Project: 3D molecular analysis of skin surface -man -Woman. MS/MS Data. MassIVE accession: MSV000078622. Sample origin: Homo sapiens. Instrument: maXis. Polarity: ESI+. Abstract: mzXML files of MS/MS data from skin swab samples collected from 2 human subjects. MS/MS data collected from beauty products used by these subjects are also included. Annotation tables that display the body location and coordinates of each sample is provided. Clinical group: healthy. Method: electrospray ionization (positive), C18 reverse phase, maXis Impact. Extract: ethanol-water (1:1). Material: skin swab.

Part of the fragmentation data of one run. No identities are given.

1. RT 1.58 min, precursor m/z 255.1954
strong (>30%): 139.079 146.959 151.170 163.083 171.140 181.153 193.087 214.088 214.767 219.206 237.212 238.022 253.102
medium (5-30%): 195.097 213.114 253.125

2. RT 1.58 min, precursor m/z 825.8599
strong (>30%): 259.850 291.117 400.090 443.011 445.961 462.032 571.303 607.156 610.314 614.071 632.039 636.862 637.028 673.197 677.413 677.449 683.919 695.664 712.511 729.505 734.550 809.821 812.877 822.000
medium (5-30%): 462.871 545.485 632.179 679.491

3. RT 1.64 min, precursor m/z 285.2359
strong (>30%): 112.027 126.139 135.081 139.119 141.164 181.177 181.971 207.004 225.115 225.267 229.200 237.227 243.224 244.992 248.247 251.238 256.030 257.245 261.221 265.242 266.881 267.076 267.200 267.232 269.155 283.117 283.154 283.191

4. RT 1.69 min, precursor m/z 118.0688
strong (>30%): 79.643 98.958

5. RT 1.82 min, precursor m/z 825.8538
strong (>30%): 434.150 437.328 479.107 483.916 492.946 503.113 525.722 624.010 675.100 685.539 691.456 703.503 704.623 707.955 708.178 732.067 737.813 764.106 770.578
medium (5-30%): 102.071 161.931 413.070 638.735

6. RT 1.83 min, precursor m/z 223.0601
strong (>30%): 114.958 117.076 121.064 135.136 137.082 142.955 154.995 155.103 163.114 165.025 165.975 170.072 179.070 181.947 183.098 191.126 192.129 193.023 195.125 202.956 204.023 205.082 207.059 207.139 210.146 221.078 221.126 223.060

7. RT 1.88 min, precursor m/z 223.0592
strong (>30%): 81.985 82.016 89.917 96.003 97.968 101.000 113.968 139.966 141.953 143.973 149.102 151.155 154.949 162.037 173.028 180.123 188.067 197.154 198.119 207.099 207.145 221.001 221.080 221.114
medium (5-30%): 112.036 162.017 180.990

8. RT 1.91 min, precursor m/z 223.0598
strong (>30%): 105.033 113.115 116.055 121.100 125.130 131.007 137.964 141.965 145.868 149.015 156.086 163.012 175.042 181.925 189.982 192.142 194.036 195.066 200.967 202.961 203.097 205.075 207.062 207.108 211.053 221.078 221.122
medium (5-30%): 175.086

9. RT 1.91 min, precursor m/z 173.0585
strong (>30%): 87.909 102.066 145.974 155.106 157.082 171.085

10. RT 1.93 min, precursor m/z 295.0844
strong (>30%): 120.082 160.134 161.094 166.088 238.901 253.023 257.250 279.230 293.248
medium (5-30%): 147.087 171.028 174.973 207.982 215.065 276.149 278.100 280.245
weak (<5%): 270.224

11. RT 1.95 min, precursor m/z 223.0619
strong (>30%): 97.970 104.065 131.004 137.115 141.961 145.960 147.087 150.076 155.039 159.967 161.969 165.043 168.981 170.111 175.034 177.006 183.033 184.952 205.079 205.901 205.984 207.148 208.060 221.049 221.076 221.161

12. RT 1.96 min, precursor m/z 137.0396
strong (>30%): 110.069 120.049 121.041 122.044

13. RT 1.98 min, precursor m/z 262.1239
strong (>30%): 109.107 120.086 123.084 138.095 140.048 148.059 188.073 188.100 189.024 198.116 239.055 244.999 245.161 254.825
medium (5-30%): 244.184

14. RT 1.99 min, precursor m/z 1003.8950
strong (>30%): 203.066 300.123 328.156 366.998 495.055 636.962 675.973 701.213 798.398 850.951 862.661 924.992 943.972 944.996 1002.260
medium (5-30%): 364.702 366.072 500.010 571.099 616.806 704.675 705.066 795.482 840.671 842.010 878.433 933.595 944.013

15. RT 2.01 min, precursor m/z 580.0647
strong (>30%): 127.043 223.086 233.034 244.069 248.077 257.031 269.025 279.007 283.064 284.123 290.072 291.086 299.052 407.063 409.093 427.090 427.960 445.104 485.072 490.033 517.105 537.136 560.245 562.187 564.313 576.754 577.456 578.380

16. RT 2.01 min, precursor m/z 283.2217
strong (>30%): 83.117 89.105 125.133 164.989 178.099 182.162 194.006 220.138 223.092 224.097 229.074 238.068 243.236 246.010 267.119 267.171 268.148 281.109
medium (5-30%): 155.135 225.073

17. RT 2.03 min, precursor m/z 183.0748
strong (>30%): 95.017 97.062 97.970 125.060 128.987 139.968 141.961 143.959 147.085 155.071 155.108 159.965 165.102 175.000 181.054 181.091
medium (5-30%): 95.946 127.039 153.055

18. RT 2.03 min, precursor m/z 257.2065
strong (>30%): 141.072 143.012 157.994 163.154 170.984 181.065 181.126 182.121 195.175 196.102 199.104 205.202 209.089 215.205 232.982 237.108 237.230 237.948 239.155 239.218 242.136 247.999 254.066 254.155 255.092 255.126 255.238
medium (5-30%): 241.183

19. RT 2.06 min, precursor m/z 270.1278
strong (>30%): 107.089 109.098 125.055 153.980 160.077 189.980 193.120 198.063 200.973 205.952 211.125 221.040 229.225 236.180 240.068 245.099 248.228 252.147 255.130 255.158 255.225 268.125 268.154
medium (5-30%): 212.090

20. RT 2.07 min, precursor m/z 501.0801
strong (>30%): 113.143 122.086 137.064 173.088 181.089 187.091 273.045 299.203 311.129 340.092 354.917 374.119 407.111 445.099 446.494 491.700 496.531 498.102 499.133 499.177
medium (5-30%): 299.138 302.084 309.869 341.665 354.947 447.069

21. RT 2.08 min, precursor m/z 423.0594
strong (>30%): 83.073 139.041 216.131 225.055 268.105 291.089 402.050
medium (5-30%): 96.044 107.970 112.015 123.049 147.042 185.082 195.086 207.065 223.092 227.078 237.117 244.037 249.072 292.099 303.127 350.145 366.033 381.267 385.206 403.049 406.191

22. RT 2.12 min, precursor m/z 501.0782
strong (>30%): 123.042 133.030 138.065 153.990 185.074 187.078 225.115 228.009 235.114 281.105 285.157 294.082 311.121 312.069 319.091 334.165 344.692 347.988 369.082 370.066 412.243 425.949 440.075 451.078 456.811 461.267 497.578 498.120

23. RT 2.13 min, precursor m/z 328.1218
strong (>30%): 153.031 197.079 237.062 249.264 251.168 260.078 267.161 267.266 271.108 285.279 286.281 303.290 308.158 309.239 325.185 326.126 326.152 326.177
medium (5-30%): 174.834 265.235 277.155 317.880

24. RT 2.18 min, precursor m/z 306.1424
strong (>30%): 102.121 109.090 111.076 113.974 115.046 121.100 122.040 133.126 135.018 137.066 139.082 151.040 176.110 177.130 193.126 195.139 211.940 214.004 214.999 228.129 229.167 232.069 234.169 244.993 259.071 270.174 280.022 304.164

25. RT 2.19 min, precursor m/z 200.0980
strong (>30%): 95.051 97.068 99.059 125.100 140.055 141.960 150.049 152.114 155.068 156.140 158.119 158.964 164.167 165.089 178.982 179.062 181.082 183.095 185.120 187.026 193.964 198.117 198.153
medium (5-30%): 169.838

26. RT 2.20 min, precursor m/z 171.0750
strong (>30%): 111.009 113.060 115.056 128.989 141.096 169.053

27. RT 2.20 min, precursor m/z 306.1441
strong (>30%): 101.058 122.055 123.035 135.132 137.061 138.065 144.109 147.046 147.123 155.044 171.106 173.804 185.085 189.013 195.144 210.155 211.160 213.144 224.064 250.147 259.071 261.013 268.073 269.966 270.172 271.177 296.072 299.045

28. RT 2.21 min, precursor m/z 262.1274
strong (>30%): 103.060 109.104 120.078 121.043 123.119 126.094 133.106 134.947 149.090 151.109 154.061 166.089 169.122 170.061 187.925 202.103 219.050 221.043 226.136 226.156 227.123 243.982 244.154 245.162
medium (5-30%): 208.071 243.131 246.941 260.155

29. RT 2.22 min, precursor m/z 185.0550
strong (>30%): 87.944 124.995 125.064 127.043 139.041 141.961 153.054 154.064 155.044 165.099 168.115 183.101
medium (5-30%): 151.031 158.162 165.978

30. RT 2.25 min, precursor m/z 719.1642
strong (>30%): 501.156
medium (5-30%): 209.091 333.038 342.169 352.166 352.970 358.017 373.122 397.149 399.166 413.177 475.272 478.175 483.184 502.161 503.170 504.094 537.722 563.207 565.249 585.480 587.109 591.124 625.690 660.313 670.159 675.533 676.035

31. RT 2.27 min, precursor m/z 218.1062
strong (>30%): 200.129
medium (5-30%): 95.090 97.100 121.085 123.086 125.098 141.058 142.083 145.028 153.094 155.019 165.087 166.997 171.101 176.022 179.149 181.099 183.100 193.000 199.090 200.164 201.135
weak (<5%): 97.135 141.086 196.794

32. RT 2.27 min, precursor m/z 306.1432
strong (>30%): 119.065 138.065 153.060 189.177 189.851 252.165 268.075 270.171 288.184 289.187
medium (5-30%): 91.055 93.073 98.974 135.122 144.980 171.111 196.132 198.969 214.149 234.141 238.261 259.061 269.074 287.157 300.150 304.007 304.080 304.173

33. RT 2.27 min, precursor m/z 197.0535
strong (>30%): 77.908 125.059 125.075 131.006 133.085 135.889 137.063 139.079 151.043 151.060 157.102 158.004 160.118 167.074 179.067 181.082 182.059 183.111 187.059 195.061 195.102 195.144
medium (5-30%): 135.039 172.934

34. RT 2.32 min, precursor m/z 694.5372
strong (>30%): 203.111 219.141 249.150 254.129 264.115 287.174 308.039 322.209 323.178 345.161 369.147 386.164 388.224 401.069 434.659 479.198 495.210 496.118 521.572 526.127 551.731 569.767 580.573 603.688 619.572 643.513 644.671 660.783

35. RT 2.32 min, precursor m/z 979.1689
strong (>30%): 501.155 502.162
medium (5-30%): 185.082 215.056 253.942 257.082 260.132 269.162 301.123 317.089 319.080 348.151 368.153 397.248 403.496 423.025 473.997 477.948 503.167 507.206 575.291 575.492 650.048 651.058 674.406 823.904 879.176 976.816

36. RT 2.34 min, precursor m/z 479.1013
strong (>30%): 182.053 185.084 194.064 209.081 227.094 251.095 281.101 282.109 283.111 299.110 317.128 318.121
medium (5-30%): 109.069 138.055 147.084 149.061 165.051 180.043 191.071 221.058 228.096 237.076 263.090 274.105 279.080 311.113 322.127 348.155

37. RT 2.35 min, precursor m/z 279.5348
strong (>30%): 98.983 110.061 126.069 127.041 137.096 140.989 144.982 159.919 165.020 189.045 199.120 207.064 209.005 218.049 219.020 222.124 234.159 244.062 257.248 259.019 259.067 259.192 260.071 260.135 266.007 268.067 270.096 270.132

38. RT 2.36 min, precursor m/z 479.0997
strong (>30%): 159.041 194.058 209.085 210.080 227.090 251.088 281.103 299.111 311.115 317.120
medium (5-30%): 123.829 124.053 128.073 163.042 182.065 183.073 186.080 190.067 195.038 197.083 200.085 215.111 218.052 221.060 221.084 282.101 290.299 447.458

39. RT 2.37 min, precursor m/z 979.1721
strong (>30%): 172.136 317.135 348.147 474.075 501.152 502.168 699.180 806.505 899.761
medium (5-30%): 153.050 197.151 217.069 292.109 317.085 325.985 375.179 383.111 471.245 484.900 499.164 517.149 521.904 527.118 595.987 731.230 749.229 789.979 876.098

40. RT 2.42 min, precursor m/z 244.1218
strong (>30%): 99.045 123.043 132.104 135.998 142.996 154.105 169.121 177.939 179.083 179.109 183.108 184.025 193.131 196.082 197.123 199.064 200.093 207.116 209.117 211.131 220.108 228.069 229.141 242.145
medium (5-30%): 132.120 205.139 214.091 225.148

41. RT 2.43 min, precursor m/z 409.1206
strong (>30%): 125.043 171.117 177.054 213.108 221.084 237.028 237.092 238.006 240.123 244.118 250.062 255.146 261.161 268.079 288.177 291.049 295.182 332.069 348.969 365.059 367.161 367.875 373.123 382.430 389.170 390.148 407.199 407.247

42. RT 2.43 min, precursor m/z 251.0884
strong (>30%): 81.929 120.080 124.986 128.064 141.068 157.127 159.197 169.121 181.046 189.089 202.885 206.038 225.028 232.081 233.140 235.059 237.215 249.120
medium (5-30%): 209.115

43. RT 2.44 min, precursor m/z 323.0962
strong (>30%): 98.974 131.008 167.075 179.101 185.126 195.089 225.082 241.084 243.115 261.083 265.115 267.206 267.278 273.911 275.712 277.162 285.134 285.281 295.059 297.028 301.234 303.293 307.163 321.092 321.124 321.192 321.220 321.249

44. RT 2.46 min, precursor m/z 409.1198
strong (>30%): 98.063 110.080 133.035 136.066 153.092 193.079 198.986 200.113 208.140 209.080 216.143 230.148 234.068 245.040 278.120 278.994 281.142 281.309 286.052 305.144 322.964 327.187 341.172 348.936 355.202 390.113 391.356 406.011

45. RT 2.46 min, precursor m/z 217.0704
strong (>30%): 105.072 131.075 135.938 200.134 214.989
medium (5-30%): 97.996 139.145 172.118 174.016 179.062 183.111 183.146 191.955 201.131

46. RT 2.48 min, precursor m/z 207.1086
strong (>30%): 113.063 123.084 125.987 141.093 153.090 161.003 163.083 166.086 167.038 168.048 177.062 179.056 196.063
medium (5-30%): 131.077 200.163

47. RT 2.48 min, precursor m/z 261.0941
strong (>30%): 77.019 98.976 116.968 131.004 151.075 151.119 156.104 169.090 181.122 187.026 214.007 215.080 223.053 224.038 224.134 231.181 241.146 242.139 243.072 243.117 243.162 243.196 243.221 244.139 244.161 245.146 251.008 259.082

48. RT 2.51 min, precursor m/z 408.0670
strong (>30%): 97.027 124.042 158.996 179.062 184.098 189.046 223.101 237.068 250.068 260.155 267.057 287.188 303.186 313.305 317.192 318.160 326.104 345.979 356.730 359.151 376.761 389.213 396.808 406.179 406.224 406.316 406.452
medium (5-30%): 211.079

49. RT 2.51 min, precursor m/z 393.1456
strong (>30%): 88.054 133.103 149.019 150.027 154.865 162.080 169.100 187.113 192.007 208.140 209.077 209.097 223.012 228.129 237.086 260.119 279.173 293.154 298.226 300.189 333.143 336.027 340.070 373.242 377.167 391.131 391.277 391.324

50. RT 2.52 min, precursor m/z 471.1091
strong (>30%): 117.063 145.078 184.074 191.081 205.096 213.056 219.026 230.129 241.084 265.158 283.149 284.123 284.148 286.099 325.077 343.049 343.175 349.081 350.104 375.090 399.143 433.292 451.264 453.677 461.267 463.719 469.173 469.253

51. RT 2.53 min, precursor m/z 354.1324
strong (>30%): 141.039 150.059 159.083 170.989 180.230 193.084 204.968 209.089 212.092 241.093 243.019 263.126 264.918 265.106 283.057 283.118 307.139 310.093 313.262 320.109 321.089 325.224 332.109 335.151 337.173 347.676 352.177 352.234
